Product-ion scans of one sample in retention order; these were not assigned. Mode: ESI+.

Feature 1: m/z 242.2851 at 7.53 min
242.2869 999
226.7946 71
223.1362 76
215.0043 123
208.1030 123
207.1291 76
207.0977 87
183.0273 94
177.0264 69
149.0967 94
142.9571 59
109.0649 62
83.0529 27

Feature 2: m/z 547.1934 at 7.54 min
545.4039 128
500.3417 68
369.1053 59
347.2572 101
338.1862 59
338.1069 176
337.1034 999
315.2055 68
291.2190 69
269.7040 61
261.1062 78
233.0794 280
203.1234 80
193.0467 64
188.0990 62
181.0961 66
117.0920 91
87.0464 65

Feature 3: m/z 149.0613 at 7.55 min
149.0607 999
105.1276 53
105.0346 212

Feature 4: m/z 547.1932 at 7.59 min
545.4011 130
528.4420 86
490.3604 79
474.3211 75
450.2518 73
338.1075 444
337.1056 999
321.2336 69
244.1201 68
233.0801 270
189.1610 96
183.0998 75
166.1305 71
165.1660 80
133.0879 90
117.0876 68
91.8999 79
87.0443 76

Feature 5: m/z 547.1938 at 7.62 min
545.3969 95
545.3649 105
532.3868 72
477.2526 63
389.0513 64
365.1370 129
339.1008 91
338.1079 352
337.1927 75
337.1052 999
307.1336 72
251.0567 77
234.0834 70
233.0787 156
221.2222 61
188.1100 64
166.1255 90
119.0902 76

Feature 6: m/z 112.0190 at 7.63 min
112.0204 999
109.0193 913
100.0172 876
99.8832 321
99.0287 863
98.0087 999
97.0115 604
88.0051 654
86.9286 74

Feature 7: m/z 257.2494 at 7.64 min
257.2491 999
239.1526 98
239.1344 57
239.1298 52
237.2238 59
220.9916 42
186.0544 50
163.0749 41
159.1418 55
117.0943 76
109.1029 65
105.0359 48
103.0774 47
97.1133 41
95.0881 36
89.0597 70
85.1042 87
81.0717 36

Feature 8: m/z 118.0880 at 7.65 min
118.0886 999
98.9615 175

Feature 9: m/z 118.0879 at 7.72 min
118.0876 999
108.9446 103
104.9627 114

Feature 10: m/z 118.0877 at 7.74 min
118.0894 999
90.0572 150

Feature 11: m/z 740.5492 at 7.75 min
738.4841 449
738.4031 401
731.3868 320
725.9886 315
678.5009 326
551.3778 299
399.2098 294
380.7491 320
342.0729 272
337.1108 460
310.2705 315
309.2817 999
261.1099 369
257.2504 289
232.1307 289
228.1141 315
184.0753 417
143.1286 369

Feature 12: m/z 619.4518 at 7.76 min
617.4491 224
524.4410 260
425.3077 171
322.2503 163
291.7114 161
291.2225 276
233.1756 723
204.1561 660
175.1343 848
166.1297 528
157.1235 181
137.1098 250
133.0872 151
117.1093 169
117.0914 999
115.0776 226
108.0899 498
99.0814 201

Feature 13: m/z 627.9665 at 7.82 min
621.4176 408
505.3294 500
291.7247 403
272.1812 372
244.1741 469
233.1754 617
215.1429 367
189.1365 362
185.1060 392
175.1360 581
158.1078 357
157.1276 347
157.1141 347
156.0972 377
117.0904 999
116.0839 428
115.0775 933
81.0309 530

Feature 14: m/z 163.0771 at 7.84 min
163.0754 999
137.1095 408
127.9705 296
117.9605 447
114.9551 223
107.8661 289
106.0406 408
105.0351 690
100.9568 289

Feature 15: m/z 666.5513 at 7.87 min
664.4739 240
663.4675 271
523.3756 183
372.7346 198
372.2358 212
338.1113 245
337.1076 999
302.2023 215
299.7407 226
291.2223 203
244.1699 223
218.1990 195
186.1249 198
145.1411 203
145.1243 350
134.0887 192
133.0939 209
117.0913 310

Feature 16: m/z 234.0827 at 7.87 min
234.0824 999
232.1363 153
225.2166 184
209.0158 226
194.1225 142
193.1102 88
193.0826 180
189.1200 199
187.0753 191
172.1358 149
163.0804 145
162.9687 165
95.0905 187

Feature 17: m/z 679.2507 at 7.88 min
366.1396 219
365.1368 999
338.1084 148
337.1068 413

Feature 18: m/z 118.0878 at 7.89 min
118.0883 999
115.0531 88
110.0635 10

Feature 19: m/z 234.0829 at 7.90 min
234.0827 999
229.8039 209
191.0961 271

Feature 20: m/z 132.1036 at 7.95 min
132.1033 999
128.9644 92
112.0266 84
87.1087 108
86.0987 612

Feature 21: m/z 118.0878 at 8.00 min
118.0860 999
108.5175 119
101.0607 123
99.8176 93
95.5427 131
84.7151 95

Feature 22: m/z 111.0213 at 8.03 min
111.0188 507
101.8537 104
100.0800 164
97.0105 999
88.0052 485

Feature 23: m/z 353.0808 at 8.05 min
353.0789 715
351.2178 874
351.1399 479
335.2943 375
335.1996 479
332.3035 437
331.3007 971
323.1934 402
307.2673 999
293.1734 409
243.2085 527
228.9947 423
169.1474 458
155.1477 389
123.1265 458
113.0811 395
101.0450 513
99.0630 381

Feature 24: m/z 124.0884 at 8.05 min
124.0891 999
119.7769 214
97.2664 75
93.5828 182
76.5305 91

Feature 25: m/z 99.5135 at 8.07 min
99.5141 999
89.0037 629
88.3635 52

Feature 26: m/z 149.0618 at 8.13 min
149.0617 999
116.9717 56
106.0408 59
105.0584 86
105.0345 216

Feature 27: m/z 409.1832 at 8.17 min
409.1797 314
407.1857 291
407.0031 269
329.0689 246
239.1451 237
205.0899 273
204.0889 650
197.1111 260
173.1203 614
172.1186 999
148.0377 251
126.0638 246
125.0992 305
118.0467 246
116.0553 923
97.0231 327
93.0679 251
82.0270 273

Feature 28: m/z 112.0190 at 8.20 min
109.0191 999
100.0162 739

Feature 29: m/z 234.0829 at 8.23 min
234.0828 999
217.1371 219
177.1928 179

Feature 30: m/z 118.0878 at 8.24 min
118.0871 999
115.9654 154
108.9610 185

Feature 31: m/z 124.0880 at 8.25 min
124.0884 999
115.9611 146
107.0789 192
102.0182 195
94.0177 19
89.0880 174

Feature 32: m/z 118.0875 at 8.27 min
118.0881 999
115.6574 222
81.4789 180

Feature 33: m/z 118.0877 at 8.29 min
118.0879 999
117.1004 128

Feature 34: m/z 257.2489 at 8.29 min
253.9064 697
247.2325 999
241.1381 386
239.1481 462
229.2141 697
225.0344 386
215.8822 411
191.1454 495
190.0120 571
188.9859 504
173.9792 512
164.0768 462
163.0799 420
143.9855 428
135.8228 378
105.0309 537
101.0646 604
89.0598 596

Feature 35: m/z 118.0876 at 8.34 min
118.0880 999
101.0627 122

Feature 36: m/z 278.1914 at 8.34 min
278.1923 999
261.2410 160
234.1379 126
233.9388 115
233.1353 419
222.1544 133
218.1186 140
205.1085 112
204.0922 135
203.1073 151
203.0833 243
191.0878 425
178.0838 119
167.0877 126
150.0253 133
149.0287 130
117.0705 155
115.0745 115

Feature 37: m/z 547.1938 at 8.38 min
545.3689 63
540.8857 53
406.7470 53
397.2376 55
338.1126 233
337.1071 999
330.2459 59
309.1745 50
265.1562 53
265.1012 48
243.1697 62
233.0811 232
232.1242 53
177.1084 110
173.1586 79
144.0716 52
115.1299 48
115.1136 56

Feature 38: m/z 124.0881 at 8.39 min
124.0897 999
108.0810 123
106.0754 71
79.0533 105

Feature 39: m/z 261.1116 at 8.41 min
261.1120 999
246.1714 62
242.0872 35
237.9543 65
227.1630 49
225.1541 78
214.1192 60
207.1436 57
188.1046 62
180.0491 52
173.0945 70
167.1032 82
161.0812 62
155.1103 81
133.1009 77
127.9278 50
105.0461 82
93.9600 62

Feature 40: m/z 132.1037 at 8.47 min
132.1037 999
115.9634 66
113.9642 51
112.1233 40
100.0162 108
87.1011 92
86.0980 358

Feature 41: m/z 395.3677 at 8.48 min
395.3689 999
377.3271 82
289.2854 92
283.2455 66
275.2713 94
255.2145 93
201.1670 67
199.1577 95
187.1462 90
177.1641 67
173.1325 95
159.1172 129
157.0997 65
147.1146 163
145.0998 174
133.1042 138
131.0869 105
125.1363 69

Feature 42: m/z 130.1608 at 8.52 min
130.1607 999
125.9747 17
120.9697 26
120.0249 10
117.9476 25
116.9802 18
114.0257 24
113.0577 20
111.0209 86
104.9891 25
102.9581 19
100.0156 34
97.0135 25
91.9629 41
88.0275 31
88.0032 30
86.0969 21

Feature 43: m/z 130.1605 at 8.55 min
130.1606 999
128.1572 35
112.9667 23
111.0250 35
86.0975 36
83.0674 21
80.9057 8

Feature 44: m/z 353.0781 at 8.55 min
353.0818 682
351.2122 999
351.1138 294
339.2253 278
336.2297 228
335.3008 283
333.2002 311
320.6853 316
315.1808 283
300.2159 266
293.1354 283
243.2328 205
242.0252 328
201.0267 278
187.0482 311
139.0741 266
100.0740 394
97.1035 211

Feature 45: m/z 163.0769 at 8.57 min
163.0736 999
150.9544 319
129.9298 216
119.9595 178
119.0576 286
118.9622 76
117.9605 162
116.9716 248
105.0374 92

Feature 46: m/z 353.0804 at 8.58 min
353.0772 999
351.3216 341
351.2183 991
351.1753 720
335.3481 349
333.2052 372
331.3051 395
330.8927 387
329.6681 364
324.0437 333
301.2121 372
295.1843 558
225.1480 356
211.1306 403
195.1015 511
166.9849 457
104.0136 302
87.0472 279

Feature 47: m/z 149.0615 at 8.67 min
149.0616 999
138.8983 152
132.1005 84
126.9698 155
105.0333 288
80.9558 119

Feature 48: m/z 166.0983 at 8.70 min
166.0993 999
150.0644 251
148.0875 219
135.0412 283
125.0950 262
124.0888 395
120.0793 289
108.9985 342
103.0570 278

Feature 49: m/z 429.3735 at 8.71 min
429.3755 999
427.3042 405
411.3593 326
383.3753 160
341.3156 245
275.2759 177
267.1086 183
253.0872 166
247.2424 180
247.1674 160
231.0263 172
183.1189 152
175.1115 228
164.1663 155
163.0755 163
115.9805 222
90.9743 152
83.0258 177

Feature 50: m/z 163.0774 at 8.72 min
163.0778 999
146.0709 280
139.9852 238
137.1003 137
114.9552 309
106.0448 387
105.0523 339
105.0358 452

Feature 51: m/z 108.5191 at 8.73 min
108.5176 546
98.0166 999

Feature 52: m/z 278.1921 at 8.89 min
278.1914 999
233.1335 159
218.1100 118
204.0992 164
203.0883 140
192.0935 114
191.0889 168
189.0599 138
179.0858 147
169.9754 119
167.0363 104
163.1439 142
156.0897 116
155.0830 185
149.0268 116
133.0939 112
117.0726 105
106.0734 105

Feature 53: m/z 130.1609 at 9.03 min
130.1612 999
120.0249 11
111.0216 62
106.0120 14
100.1237 15
98.9536 12
97.9300 13
95.0053 13
90.0570 8
88.0069 18
86.0988 57
78.9314 16

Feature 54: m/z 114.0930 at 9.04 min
114.0926 999
87.0937 152

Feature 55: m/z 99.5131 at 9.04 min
99.5161 999
98.0067 899

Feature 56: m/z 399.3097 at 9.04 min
399.3115 999
397.3130 90
397.1467 107
379.3264 97
370.8491 162
364.3129 114
350.9606 90
328.2046 92
324.8675 114
289.1400 109
287.1963 90
286.7215 99
229.2230 118
217.1609 101
210.1441 116
190.9095 109
183.1700 120
165.1636 101

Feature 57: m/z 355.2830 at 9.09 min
355.2843 999
353.2613 299
353.2104 114
353.0785 175
351.6501 145
330.0549 145
313.1728 168
310.3112 310
302.1586 141
295.1472 161
293.1902 108
290.9752 182
280.8115 121
241.0029 151
224.9843 138
193.1989 148
163.1492 185
116.1091 188

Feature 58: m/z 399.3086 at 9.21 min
399.3095 999
352.2540 142
339.1120 115
329.2426 110
291.1581 113
252.9892 125
242.2821 128
233.0733 113
213.1198 162
197.8853 150
190.9068 123
190.1961 142
186.1549 152
179.0769 115
159.1143 115
133.9784 110
95.0848 147
87.0900 172

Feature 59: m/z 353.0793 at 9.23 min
353.0780 250
351.3274 204
351.2621 213
351.2148 999
351.1128 180
351.0721 166
335.2135 199
334.2970 176
310.0179 231
308.9164 204
298.6920 180
285.0240 458
281.1044 245
249.0899 162
191.0770 217
168.1017 254
117.0727 268
115.1150 264

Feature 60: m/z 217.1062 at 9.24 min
217.1062 999
200.1483 65
199.0754 166
198.9604 280
198.1509 223
196.8491 69
174.9536 158
171.0864 179
163.8174 130
134.9326 231
133.9300 244

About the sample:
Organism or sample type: Homo sapiens
Mass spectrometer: maXis
Preparation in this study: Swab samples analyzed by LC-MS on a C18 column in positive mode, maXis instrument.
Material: skin swab, head
Method: C18 column, positive mode, maXis
Dataset: Surferbiome London
MassIVE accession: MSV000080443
